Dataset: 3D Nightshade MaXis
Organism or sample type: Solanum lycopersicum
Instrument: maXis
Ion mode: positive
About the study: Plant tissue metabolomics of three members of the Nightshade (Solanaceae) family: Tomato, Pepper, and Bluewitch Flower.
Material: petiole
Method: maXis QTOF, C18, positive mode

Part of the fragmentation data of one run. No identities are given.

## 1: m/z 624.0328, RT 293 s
331.954 <22>, 393.970 <36>, 413.976 <22>, 415.972 <26>, 455.985 <30>, 475.992 <39>, 477.989 <54>, 540.006 <120>, 558.016 <48>, 622.029 <999>, 624.032 <22>

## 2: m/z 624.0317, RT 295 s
331.953 <26>, 351.960 <22>, 393.970 <42>, 413.977 <25>, 415.972 <26>, 455.987 <28>, 475.992 <40>, 477.989 <66>, 540.004 <147>, 558.015 <51>, 622.029 <999>

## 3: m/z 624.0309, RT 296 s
331.952 <24>, 393.969 <40>, 413.976 <25>, 415.971 <27>, 455.986 <35>, 475.993 <28>, 477.988 <60>, 540.005 <129>, 558.015 <62>, 622.029 <999>, 624.033 <21>

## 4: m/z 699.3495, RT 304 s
259.080 <51>, 365.104 <58>, 537.303 <147>, 538.305 <43>, 699.353 <999>

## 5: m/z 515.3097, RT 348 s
104.108 <417>, 105.113 <43>, 146.982 <124>, 184.075 <62>, 313.273 <140>, 415.227 <49>, 459.247 <999>, 460.253 <175>, 478.257 <53>, 478.328 <64>

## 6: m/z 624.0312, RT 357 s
393.969 <35>, 455.987 <28>, 475.992 <28>, 477.987 <38>, 540.006 <107>, 558.015 <41>, 622.029 <999>, 624.032 <21>

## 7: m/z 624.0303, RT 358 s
393.971 <31>, 415.971 <24>, 455.986 <31>, 475.993 <33>, 477.989 <57>, 540.005 <123>, 558.016 <43>, 622.029 <999>, 624.032 <22>

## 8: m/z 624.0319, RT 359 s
331.954 <24>, 393.970 <34>, 413.977 <27>, 455.987 <25>, 475.991 <31>, 477.988 <56>, 540.005 <123>, 558.016 <50>, 622.029 <999>, 624.033 <27>

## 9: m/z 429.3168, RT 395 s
169.025 <47>, 311.294 <605>, 312.302 <101>, 314.275 <67>, 316.286 <53>, 429.318 <999>

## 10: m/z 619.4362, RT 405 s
269.935 <56>, 289.942 <89>, 291.940 <55>, 309.951 <52>, 331.954 <110>, 333.949 <49>, 351.961 <71>, 353.954 <76>, 373.961 <75>, 393.971 <169>, 395.966 <54>, 413.976 <130>, 415.974 <124>, 455.987 <142>, 457.983 <72>, 475.991 <175>, 477.988 <376>, 540.003 <999>, 541.004 <73>, 558.013 <313>, 559.016 <52>, 619.437 <134>

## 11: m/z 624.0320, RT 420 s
393.971 <27>, 413.976 <23>, 415.972 <26>, 475.991 <32>, 477.988 <46>, 540.005 <126>, 558.014 <51>, 622.029 <999>

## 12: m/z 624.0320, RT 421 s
351.960 <25>, 393.971 <31>, 413.976 <27>, 455.986 <36>, 475.992 <39>, 477.988 <49>, 540.004 <127>, 541.006 <24>, 558.015 <40>, 622.029 <999>, 624.030 <31>

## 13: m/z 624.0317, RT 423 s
351.958 <21>, 393.970 <26>, 455.987 <39>, 475.991 <25>, 477.989 <43>, 540.005 <127>, 558.015 <41>, 622.029 <999>, 624.030 <35>

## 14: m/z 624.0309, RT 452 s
331.954 <36>, 351.960 <20>, 393.971 <54>, 413.975 <39>, 415.973 <39>, 455.987 <41>, 475.994 <60>, 477.989 <55>, 540.005 <174>, 541.007 <26>, 558.013 <67>, 622.029 <999>, 624.033 <26>

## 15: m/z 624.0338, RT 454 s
331.954 <25>, 393.971 <42>, 413.976 <32>, 415.971 <25>, 455.987 <34>, 475.994 <36>, 477.986 <62>, 540.005 <138>, 558.014 <36>, 622.029 <999>, 624.034 <23>

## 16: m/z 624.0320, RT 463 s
331.954 <21>, 393.970 <33>, 455.986 <28>, 475.992 <35>, 477.989 <44>, 540.005 <111>, 558.015 <38>, 621.267 <20>, 622.029 <999>, 624.033 <24>

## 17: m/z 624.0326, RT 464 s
393.970 <42>, 413.975 <23>, 415.974 <31>, 455.987 <24>, 475.992 <42>, 477.988 <59>, 540.005 <161>, 558.014 <63>, 622.028 <999>, 624.029 <27>

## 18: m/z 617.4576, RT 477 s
285.951 <100>, 289.945 <132>, 331.956 <121>, 393.973 <120>, 415.970 <133>, 475.994 <146>, 477.985 <179>, 540.005 <535>, 558.017 <180>, 617.456 <999>

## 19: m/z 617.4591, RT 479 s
393.972 <287>, 415.971 <418>, 455.991 <341>, 475.994 <497>, 477.988 <439>, 507.404 <269>, 540.005 <940>, 558.015 <255>, 617.456 <999>

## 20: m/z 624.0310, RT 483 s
331.953 <22>, 393.970 <42>, 413.977 <25>, 415.971 <21>, 455.987 <29>, 475.992 <32>, 477.989 <60>, 540.004 <141>, 558.016 <44>, 622.029 <999>, 624.032 <27>

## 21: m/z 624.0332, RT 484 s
331.954 <21>, 393.971 <35>, 413.979 <29>, 455.986 <27>, 475.993 <32>, 477.989 <58>, 540.004 <130>, 558.015 <43>, 622.029 <999>

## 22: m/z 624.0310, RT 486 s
331.954 <24>, 393.969 <41>, 413.975 <22>, 415.971 <25>, 455.985 <37>, 475.991 <35>, 477.990 <51>, 540.005 <127>, 558.014 <40>, 622.028 <999>, 624.033 <25>

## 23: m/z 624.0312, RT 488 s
393.970 <38>, 413.976 <29>, 455.987 <28>, 475.993 <46>, 477.990 <72>, 540.006 <150>, 558.015 <54>, 622.029 <999>, 624.033 <28>

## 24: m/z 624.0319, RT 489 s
331.954 <25>, 351.960 <25>, 393.970 <39>, 415.973 <31>, 455.986 <34>, 475.994 <30>, 477.988 <62>, 540.005 <145>, 558.015 <46>, 622.029 <999>, 624.034 <21>

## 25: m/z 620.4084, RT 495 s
125.994 <53>, 186.964 <51>, 269.938 <76>, 289.943 <102>, 290.006 <62>, 311.949 <48>, 329.958 <51>, 331.954 <154>, 351.960 <56>, 353.953 <85>, 373.963 <51>, 393.971 <200>, 413.974 <240>, 415.970 <105>, 455.987 <163>, 457.981 <50>, 475.993 <238>, 477.988 <376>, 540.004 <999>, 541.004 <94>, 558.014 <360>, 620.409 <169>

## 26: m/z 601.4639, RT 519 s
491.373 <205>, 492.374 <86>, 601.463 <999>

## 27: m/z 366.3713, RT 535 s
102.093 <52>, 284.295 <999>, 285.297 <226>, 366.372 <610>

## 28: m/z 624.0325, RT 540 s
393.970 <34>, 413.977 <22>, 415.972 <21>, 455.986 <27>, 475.993 <25>, 477.989 <58>, 540.004 <135>, 558.016 <41>, 622.029 <999>, 624.031 <22>

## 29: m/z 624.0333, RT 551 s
331.954 <23>, 393.971 <35>, 413.978 <24>, 455.988 <37>, 475.994 <43>, 477.990 <53>, 540.005 <167>, 558.016 <49>, 622.029 <999>, 624.031 <25>

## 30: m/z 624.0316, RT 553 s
331.955 <26>, 393.970 <29>, 413.975 <29>, 455.985 <32>, 475.991 <29>, 477.989 <54>, 540.005 <113>, 558.014 <53>, 622.029 <999>, 624.032 <28>

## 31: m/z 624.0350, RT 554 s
289.943 <26>, 331.953 <31>, 393.969 <37>, 413.978 <23>, 415.972 <30>, 455.987 <30>, 475.994 <34>, 477.989 <61>, 540.006 <148>, 541.011 <25>, 558.014 <37>, 622.029 <999>, 624.032 <34>
